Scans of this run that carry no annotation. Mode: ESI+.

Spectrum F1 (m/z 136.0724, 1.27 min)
strong (>30%): 136.0726
medium (5-30%): 89.0580 93.0794 107.0501 117.0877 118.0533 131.9772

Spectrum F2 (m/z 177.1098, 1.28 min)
strong (>30%): 84.9641 95.0440 99.0821 106.9962 114.9721 116.9737 135.9367 136.0725 141.0928 141.9537 150.0159 155.9708 158.0069 158.9642 159.9709 161.0942 174.0535
medium (5-30%): 150.0841 158.0932

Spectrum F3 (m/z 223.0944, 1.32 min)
strong (>30%): 102.0622 102.9720 106.9883 111.1213 114.0934 119.0901 125.0593 138.0679 139.0319 141.9607 148.0356 151.0719 159.9689 164.0010 165.0822 166.0823 170.1080 177.0507 177.0983 178.9975 197.0620 200.0227 200.9684

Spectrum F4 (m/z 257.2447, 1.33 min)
strong (>30%): 84.9585 85.1052 95.0826 97.1014 103.0688 105.0296 109.0979 111.0416 111.0793 119.0836 136.0340 156.1048 157.0874 158.9766 169.0751 173.0059 189.0467 196.1283 197.0676 197.0927 199.1268 216.0415 219.2028 233.0201 234.0649 239.1409 249.0667
medium (5-30%): 106.0405 170.1184

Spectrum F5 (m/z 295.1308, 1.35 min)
strong (>30%): 117.9949 162.0745 183.0942 186.0933 201.0925 215.0260 233.0263 235.1217
medium (5-30%): 106.0487 135.0019 136.0780 154.0699 181.0833 183.8977 202.0945 209.0400 209.0889 217.0713 224.9736 243.9824 246.0173 253.0164 256.0547 258.9735 259.0055 272.9284 273.0730 276.0936 276.6984 279.0976 293.1804

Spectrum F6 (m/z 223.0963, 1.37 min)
strong (>30%): 91.0537 97.1052 97.9651 107.0807 120.0747 141.9558 147.0672 159.9694 166.0899 176.0336 177.0973 202.9996 205.1208 210.0469

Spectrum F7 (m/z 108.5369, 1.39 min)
strong (>30%): 90.9532 96.0075 98.0123 105.0112
medium (5-30%): 105.0417

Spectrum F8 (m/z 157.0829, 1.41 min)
strong (>30%): 139.9616 157.0828
medium (5-30%): 94.0638 111.0770 111.9610 112.0746 113.0891 113.9618 117.0058 138.0959 140.0745 142.9881

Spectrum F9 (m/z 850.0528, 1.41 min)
strong (>30%): 229.9080 256.9619 260.0814 308.9580 339.9435 376.0512 379.0872 391.9122 475.4551 556.6406 557.0956 583.9831 642.1047 675.9979 807.9841 808.0188 808.1429 809.0005 809.0587 811.0615 850.0479
medium (5-30%): 247.9353 249.0540 311.0440 319.9523 431.9356 525.2232 563.9808 590.5249 634.4509 675.9514 728.1287 809.1378 809.9636 810.0315 810.7664

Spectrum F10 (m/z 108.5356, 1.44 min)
strong (>30%): 87.0045 98.0104
medium (5-30%): 98.8664 98.9158

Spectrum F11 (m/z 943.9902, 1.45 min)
strong (>30%): 519.3360 943.9973
medium (5-30%): 136.0688 183.0334 183.1087 235.0700 249.0762 292.3460 330.8788 363.1045 413.1486 496.9277 501.1731 511.8926 522.8801 562.1985 563.0567 606.2855 639.9210 741.4227 748.0953 775.9985 784.4830 799.9478 812.4385 814.1109 817.2846 817.5403 825.6371 848.7935 902.0216 907.6245 922.0486 940.9717 941.4962 942.0215

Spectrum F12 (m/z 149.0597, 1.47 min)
strong (>30%): 84.9586 102.0543 106.0405 108.9880 111.9969 116.0018 122.0916 126.0439 129.9752 131.0835 132.0048 143.1095 149.0577
medium (5-30%): 131.9247

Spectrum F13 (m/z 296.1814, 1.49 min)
strong (>30%): 96.0777 120.0770 136.0710 159.1346 165.1000 183.1010 199.1044 216.0503 231.0337 234.1169
medium (5-30%): 124.1628 156.0229 167.0804 173.0922 176.9634 182.0825 183.0629 187.9989 202.9261 217.0624 221.2146 232.0228 233.0353 239.0795 239.2270 245.1014 251.0439 257.2297 257.2518 269.0343 272.9250 275.9118 278.1226 279.1340 280.0381 286.9429

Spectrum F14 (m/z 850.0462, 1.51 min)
strong (>30%): 166.9081 228.1209 245.9391 246.9288 259.9370 266.8409 281.1434 299.9363 319.0247 319.9485 333.0369 361.9760 411.9487 412.9338 417.1334 431.9312 467.4567 471.9648 483.3021 537.2452 538.0750 569.4987 592.0472 628.5209 634.5305 665.9514 677.9732 686.0771 780.0894 803.8307 807.9985 808.0972 808.9677 850.0437
medium (5-30%): 523.9572 599.0718

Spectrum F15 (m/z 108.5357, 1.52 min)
strong (>30%): 87.0063 89.5087 98.5099 103.6225
medium (5-30%): 98.6866 99.0958 99.2799

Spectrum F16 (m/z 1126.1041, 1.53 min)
strong (>30%): 188.0699 205.0963 922.0018
medium (5-30%): 89.0448 103.9486 111.9442 146.0613 189.0724 191.9690 205.1348 206.1004 259.9308 320.9238 341.9219 380.9823 400.1843 401.0875 410.4736 529.3361 541.9511 645.9489 654.9326 677.0010 773.9061 780.8675 790.0021 790.9990 792.8730 804.0004 857.0657 910.0988 920.6238 923.0079 923.9839 924.0309 1005.9551

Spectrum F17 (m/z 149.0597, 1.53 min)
strong (>30%): 105.0275 116.9714 117.0316 118.9946 122.0147 132.0136 132.0410 149.0630
medium (5-30%): 121.0198

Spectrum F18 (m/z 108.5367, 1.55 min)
strong (>30%): 81.9550 87.0024 95.0090

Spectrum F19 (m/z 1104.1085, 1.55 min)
strong (>30%): 183.0997 183.1301 513.2649 658.5444 921.9922
medium (5-30%): 181.0859 183.0414 184.0891 233.0747 249.0635 355.8977 508.0271 565.1053 565.8475 586.9943 625.0377 652.9399 693.8211 713.8931 739.1288 749.9119 797.4079 824.1805 835.0593 863.6780 864.6656 869.1021 905.8939 908.5523 944.9754 972.8787 985.0382 1039.9819 1040.7385 1061.9636 1076.6088

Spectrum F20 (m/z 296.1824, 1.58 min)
strong (>30%): 108.0889 114.0890 127.0723 129.1603 136.0662 183.0982 184.1073 187.1166 234.1135 239.2298 245.0419 249.0506 257.2318 257.2489 268.1412 275.2534 277.1842 278.2476 279.0539 280.0311 283.0464
medium (5-30%): 159.0015 165.1279 174.9249 177.0875 185.0881 189.0549 195.1298 210.1189 222.0577 239.1437 247.0375 255.0437 257.2384 285.0767

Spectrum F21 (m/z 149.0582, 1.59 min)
strong (>30%): 104.0032 105.0295 119.0031 126.9961 127.0454 132.0027 132.9814 138.0443 138.9966 140.1450 149.0594
medium (5-30%): 139.0270

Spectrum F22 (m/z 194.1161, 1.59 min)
strong (>30%): 82.0268 97.9886 104.8930 115.0955 130.9990 133.1097 135.0445 135.0802 136.0713 137.1000 139.0739 151.0741 165.0308 177.1033 194.1187
medium (5-30%): 170.9670 183.0868

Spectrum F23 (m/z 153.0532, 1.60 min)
strong (>30%): 90.9986 91.0555 97.9926 109.0666 131.9800 153.0531
medium (5-30%): 111.0403 121.0306 130.0565 134.9878

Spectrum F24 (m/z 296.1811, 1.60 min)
strong (>30%): 114.0932 183.0966
medium (5-30%): 120.0833 124.8968 136.0569 166.0884 167.0719 171.0996 184.0995 198.8741 205.0495 208.7868 213.9687 217.9034 227.0142 229.0284 239.1497 239.2328 242.0853 251.0309 255.0436 257.2420 261.1685 266.0554 273.0494 274.8986 275.2547 277.1510 279.1269 292.1278

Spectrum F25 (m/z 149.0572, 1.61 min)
strong (>30%): 88.0178 90.9019 104.0113 105.0294 139.0176 145.0179 149.0540

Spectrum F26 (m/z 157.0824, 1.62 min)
strong (>30%): 157.0799
medium (5-30%): 96.9702 97.0637 112.0073 121.0308 124.9971 138.0445 139.0413 141.0904 142.0626 148.9343
weak (<5%): 126.1621

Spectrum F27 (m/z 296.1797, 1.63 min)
strong (>30%): 183.0964
medium (5-30%): 115.0872 131.0493 136.0780 139.1116 148.0864 153.0919 182.0852 184.1036 199.0511 204.9388 212.0803 239.1164 239.2393 255.1520 256.9875 257.2387 261.7319 264.0817 272.0424 272.9185 275.2585 279.0045 284.9429 286.0244 291.9245
weak (<5%): 281.1937

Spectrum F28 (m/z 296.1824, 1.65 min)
strong (>30%): 113.0215 114.0891 135.0041 136.0687 163.1111 181.0752 183.0997 183.1435 185.0396 202.0491 229.0407 237.2234 239.2392 259.1653 264.1429
medium (5-30%): 117.0918 123.0775 143.0760 207.2217 221.0815 239.1193 247.0815 251.0029 255.0185 256.0672 256.1977 256.2613 257.2487 277.0587

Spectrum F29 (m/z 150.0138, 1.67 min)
strong (>30%): 97.1052 125.9879 128.0198 130.9877 131.9997 133.0456 136.0570 140.0415 148.0620 150.0156

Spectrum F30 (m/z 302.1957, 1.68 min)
strong (>30%): 116.0744 117.0789 127.0746 137.0582 149.1380 181.0430 186.1390 189.0905 191.0638 199.0509 215.0636 217.0681 227.0533 236.0704 241.1152 245.0620 249.1543 256.8725 257.2135 258.1485 261.9697 262.0501 263.0873 265.1064 265.1485 283.0465 283.9200 285.1070 285.1909 300.1429
medium (5-30%): 283.9669

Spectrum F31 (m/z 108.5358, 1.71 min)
strong (>30%): 89.5067 90.9531 97.5141 98.0103 98.5114
medium (5-30%): 92.6386 97.5798

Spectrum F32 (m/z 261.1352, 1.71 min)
strong (>30%): 119.0010 132.1010 140.0273 164.2019 173.0188 178.9733 195.0410 197.1259 199.0676 203.1156 209.0885 215.1189 216.0455 216.1026 217.0299 217.0739 217.1324 227.0712 233.9797 242.0946 243.1288 243.1629 245.0264 245.0730
medium (5-30%): 156.0822 194.0041 210.1189

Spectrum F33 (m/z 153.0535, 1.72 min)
strong (>30%): 94.9624 106.9943 107.0478 109.0645 113.9553 118.0487 121.0238 121.0304 130.0202 135.0063 135.0941 136.0684 153.0538

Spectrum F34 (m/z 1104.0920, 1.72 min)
strong (>30%): 183.0981 184.1050
medium (5-30%): 92.0713 172.7966 176.0942 181.0831 187.0078 195.0965 201.0358 432.8900 510.5926 517.1085 575.3579 597.0151 623.5220 624.9772 637.9298 717.1943 723.1852 790.9701 799.5302 840.4437 842.9062 851.7770 857.1462 858.5435 872.8321 917.9767 922.0102 922.0216 922.1070 943.9512 944.0169 1019.8978 1032.1105 1039.9742

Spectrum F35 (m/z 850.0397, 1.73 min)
strong (>30%): 183.0948 215.0313 244.0098 245.9264 277.9458 299.9326 309.2126 318.9463 327.0741 335.8358 359.9547 401.2103 431.9354 452.9617 543.9327 543.9698 563.9519 566.9252 567.8011 626.9166 635.9830 647.5099 658.9923 660.9789 675.9894 688.2181 718.2805 808.0029 808.9821 809.1210 809.9736 828.9570 850.0289 850.0498
medium (5-30%): 234.9658 357.9815

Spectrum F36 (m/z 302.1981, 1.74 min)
strong (>30%): 76.9760 98.9750 102.0947 114.0571 116.0684 123.1170 124.1249 144.1239 152.9809 172.0656 173.0579 181.0670 185.1556 199.0647 217.0064 242.9149 245.0737 249.1164 258.1068 283.0529 285.0397
medium (5-30%): 137.0930 183.0276 213.8378 215.0517 240.1591 283.1834 285.1739 287.0771
weak (<5%): 173.2201

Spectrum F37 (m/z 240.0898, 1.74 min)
strong (>30%): 85.1160 123.0443 123.0796 127.0521 147.0863 161.1341 163.0779 164.0822 165.0461 180.9520 183.0975 193.1880 216.0440 222.0902 223.0511 227.0651 231.0091
medium (5-30%): 169.1213 216.9947

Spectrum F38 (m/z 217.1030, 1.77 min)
strong (>30%): 98.9771 129.0543 144.0731 170.1520 173.0833 174.9987 183.0974 186.0903 189.0387 190.0031 203.1413 211.0181 217.1051
medium (5-30%): 125.0548 129.9750 139.1444 140.9912 181.0913
weak (<5%): 192.7879

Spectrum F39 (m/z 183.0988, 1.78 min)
strong (>30%): 183.0994
medium (5-30%): 97.9640 107.0842 112.8906 113.9658 136.8653 140.0981 141.9580 142.9668 155.0709 159.9692 161.9700 165.0913 165.1154 166.0952 170.0614
weak (<5%): 84.9585 92.9509 98.9653 98.9871 111.1213 123.0997 125.0549 125.9769 131.8584 131.9771 139.9946 154.9843 156.1403 161.0966 167.1164 177.9803 179.0082 180.0123

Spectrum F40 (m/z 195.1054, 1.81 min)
strong (>30%): 129.9842 131.8881 136.0742 138.0586 149.0143 151.0524 153.9491 176.0233 177.0269 183.1060
medium (5-30%): 128.0177

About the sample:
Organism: Homo sapiens
Acquired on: maXis
Study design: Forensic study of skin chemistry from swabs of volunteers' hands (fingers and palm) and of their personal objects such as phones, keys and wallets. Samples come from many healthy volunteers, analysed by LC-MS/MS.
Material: skin swab, middle finger
Clinical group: healthy
Method: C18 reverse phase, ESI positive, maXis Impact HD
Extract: ethanol-water (1:1)
Project: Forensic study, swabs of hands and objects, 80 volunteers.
